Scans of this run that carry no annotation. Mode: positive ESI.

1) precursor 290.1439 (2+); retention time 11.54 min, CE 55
57.0708/24, 93.0704/24, 95.0859/19, 105.0340/26, 147.1174/16, 165.0699/18, 178.0189/26, 181.0347/100, 187.0238/42, 199.0453/68, 203.3621/54, 204.0508/19, 253.0746/23, 304.8742/52

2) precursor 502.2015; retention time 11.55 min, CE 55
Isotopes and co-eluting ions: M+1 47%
56.9657/2, 70.0659/8, 97.0264/2, 165.0701/100, 166.0733/6, 178.0780/15, 179.0859/17, 180.0891/2, 202.8354/3, 202.8470/7, 277.1861/3, 304.8780/6

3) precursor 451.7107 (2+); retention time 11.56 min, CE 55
70.0659/6, 116.0711/3, 149.0487/4, 178.0779/33, 179.0858/100, 180.0891/16, 186.0438/4, 197.0125/6, 204.0546/20, 222.0649/5, 227.0706/3, 253.0744/10, 271.0854/6, 297.0650/7

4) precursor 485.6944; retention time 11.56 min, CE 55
57.0708/13, 105.0341/17, 116.0707/5, 149.0237/23, 165.0704/8, 166.9793/21, 178.0779/79, 179.0860/100, 180.0894/22, 182.9739/7, 194.9744/16, 212.9852/5, 238.9640/6, 251.0372/10

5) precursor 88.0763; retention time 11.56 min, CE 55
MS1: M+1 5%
56.0504/1, 70.0659/1, 88.0763/100

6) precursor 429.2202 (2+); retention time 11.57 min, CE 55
105.0340/30, 178.0187/50, 178.0776/17, 178.5197/17, 179.0861/62, 180.0892/36, 181.0347/89, 187.0240/100, 187.5251/29, 189.5267/16, 198.5321/16, 199.0451/59, 311.0399/22, 329.0508/22

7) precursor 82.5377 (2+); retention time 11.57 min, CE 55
55.0550/10, 56.0503/100, 56.9656/24, 58.5054/4, 58.8842/5, 63.3270/4, 65.9362/5, 65.9956/5, 65.9976/5, 67.0424/6, 79.0184/4, 85.5210/4, 97.2964/5, 103.6807/4

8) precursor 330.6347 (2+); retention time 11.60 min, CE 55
56.9657/8, 57.0707/14, 88.0763/8, 95.0860/7, 147.0331/7, 149.0485/15, 178.0778/65, 179.0859/100, 180.0889/11, 197.0122/11, 204.7677/14, 253.0749/10, 271.0857/11, 304.8666/7

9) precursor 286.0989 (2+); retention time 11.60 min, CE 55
137.0086/3, 153.0036/17, 155.0192/24, 156.9984/4, 171.0141/100, 172.0131/9, 172.9933/3, 173.0110/2, 178.0352/3, 178.0779/15, 179.0858/16, 189.0548/12, 194.0302/7, 207.0654/3

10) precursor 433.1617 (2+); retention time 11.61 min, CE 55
72.0815/4, 165.0702/9, 169.0060/7, 178.0779/69, 179.0859/100, 180.0891/13, 185.0011/4, 187.0166/15, 205.0274/3, 228.0435/4, 239.0156/4, 335.0850/4, 353.0950/14, 354.0978/3

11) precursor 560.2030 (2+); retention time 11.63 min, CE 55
117.9590/2, 165.0700/7, 169.0060/7, 178.0779/68, 179.0859/100, 180.0890/12, 185.0011/5, 187.0165/11, 205.0271/4, 228.0429/4, 239.0156/5, 335.0842/4, 353.0949/16, 354.0979/3

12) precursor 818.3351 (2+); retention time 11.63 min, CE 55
171.0443/12, 178.0779/70, 179.0858/100, 180.0891/14, 189.0548/50, 207.0654/11, 212.0707/8, 215.0340/11, 233.0447/7, 241.0537/9, 253.0538/6, 271.0643/7, 273.0435/10, 337.1228/4

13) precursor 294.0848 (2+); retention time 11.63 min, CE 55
58.7322/7, 67.0551/13, 71.0863/13, 72.0817/7, 81.0705/11, 95.0861/13, 109.1017/7, 165.0701/12, 168.0092/7, 178.0780/63, 179.0860/100, 180.0890/19, 352.0983/7, 577.3738/6

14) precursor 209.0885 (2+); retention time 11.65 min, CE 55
55.0550/5, 81.0706/7, 94.0739/6, 95.0770/6, 95.0861/5, 107.0858/6, 117.9599/16, 123.1081/5, 152.0624/5, 153.0700/23, 181.0650/100, 182.0685/7, 202.8024/16, 304.8709/12

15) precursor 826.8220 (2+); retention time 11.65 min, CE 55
165.0701/7, 169.0061/5, 178.0779/77, 179.0859/100, 180.0891/18, 185.0009/4, 187.0166/10, 205.0272/4, 228.0430/4, 239.0155/3, 241.0158/4, 335.0841/5, 353.0948/19, 354.0981/6

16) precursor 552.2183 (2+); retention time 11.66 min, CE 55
171.0442/12, 178.0779/74, 179.0859/100, 180.0891/19, 189.0548/61, 207.0654/14, 212.0710/10, 215.0340/10, 233.0448/7, 241.0537/9, 253.0537/5, 255.0331/3, 271.0646/4, 273.0436/11

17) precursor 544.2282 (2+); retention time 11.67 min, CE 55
77.0090/3, 165.0702/9, 173.0773/21, 178.0779/69, 179.0858/100, 180.0890/12, 191.0878/35, 192.0888/4, 196.0932/4, 203.0549/5, 203.0663/3, 214.1041/4, 255.0869/6, 304.8703/6

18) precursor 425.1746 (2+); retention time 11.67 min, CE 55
95.0860/4, 121.1015/4, 171.0443/13, 178.0779/61, 179.0858/100, 180.0890/17, 189.0548/64, 190.0580/4, 207.0655/14, 212.0708/10, 215.0340/11, 233.0448/6, 238.0506/4, 273.0433/5

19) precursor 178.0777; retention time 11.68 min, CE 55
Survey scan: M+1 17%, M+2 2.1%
152.0621/1, 176.0624/1, 178.0778/100

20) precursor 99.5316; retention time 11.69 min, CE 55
56.0502/5, 56.9439/3, 58.0296/100, 58.0660/5, 69.0040/4, 69.0064/4, 69.0342/57, 71.0500/7, 71.8780/4, 71.9486/5, 71.9507/4, 72.0816/6, 82.0658/22

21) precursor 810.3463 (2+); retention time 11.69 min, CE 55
165.0702/9, 171.0616/3, 173.0773/23, 174.0782/3, 177.0701/2, 178.0779/74, 179.0859/100, 180.0891/14, 191.0879/28, 192.0887/4, 193.0850/2, 196.0931/3, 214.1042/2, 255.0869/10

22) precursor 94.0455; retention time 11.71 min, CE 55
53.0394/60, 65.9474/33, 67.0550/100, 84.9423/29, 91.0548/41

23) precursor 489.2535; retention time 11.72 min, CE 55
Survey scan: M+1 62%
72.0815/11, 165.0699/3, 178.0779/33, 179.0857/100, 180.0890/6, 191.0858/6

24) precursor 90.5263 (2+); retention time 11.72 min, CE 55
72.9380/20, 87.0046/35, 88.0049/12, 97.0100/9, 98.5126/8, 99.5128/11, 108.9587/8, 113.9641/100, 115.9645/48, 116.9722/18, 117.9597/13, 131.9745/36, 133.9748/12, 154.9904/14

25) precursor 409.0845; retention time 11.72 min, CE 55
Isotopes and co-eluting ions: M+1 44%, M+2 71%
70.0659/16, 72.0815/28, 117.9590/20, 131.9744/15, 157.9901/12, 165.0701/100, 169.0060/30, 179.0858/19, 185.0011/30, 187.0168/34, 205.0275/15, 239.0153/24, 268.9896/15, 304.8763/13

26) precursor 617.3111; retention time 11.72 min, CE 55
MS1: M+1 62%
85.0767/55, 178.0779/52, 179.0857/100, 189.0547/29, 202.0511/23, 202.0631/21, 241.0538/53, 253.0537/12, 255.0330/16, 259.0642/15, 271.0644/10, 273.0435/55, 291.0540/15, 304.8745/27

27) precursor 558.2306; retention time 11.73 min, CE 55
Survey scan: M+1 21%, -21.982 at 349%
95.0609/14, 96.0642/3, 112.0874/5, 178.0779/81, 179.0852/100, 180.0891/95, 181.0924/13

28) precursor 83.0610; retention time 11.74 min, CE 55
55.0550/7, 56.0503/82, 61.0390/4, 61.0494/4, 61.0588/3, 61.0608/3, 65.9336/3, 71.0299/3, 83.0610/100

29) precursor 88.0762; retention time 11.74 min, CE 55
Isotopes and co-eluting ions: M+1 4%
70.0658/2, 88.0763/100

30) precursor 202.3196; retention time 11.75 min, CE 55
68.8800/66, 77.9270/77, 85.0117/100, 111.9686/75, 120.0962/90, 171.0143/72

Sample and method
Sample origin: Bacteroides thetaiotaomicron
Mass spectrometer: Thermo Q-Exactive HF
Sample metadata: treatment: 13C-labelled inulin tracer; material: microbial cells; method: Fmoc-derivatization-LC-HRMS; strain: ATCC 29148; time: 24 h; sample source: Bacteroides thetaiotaomicron cells
Title: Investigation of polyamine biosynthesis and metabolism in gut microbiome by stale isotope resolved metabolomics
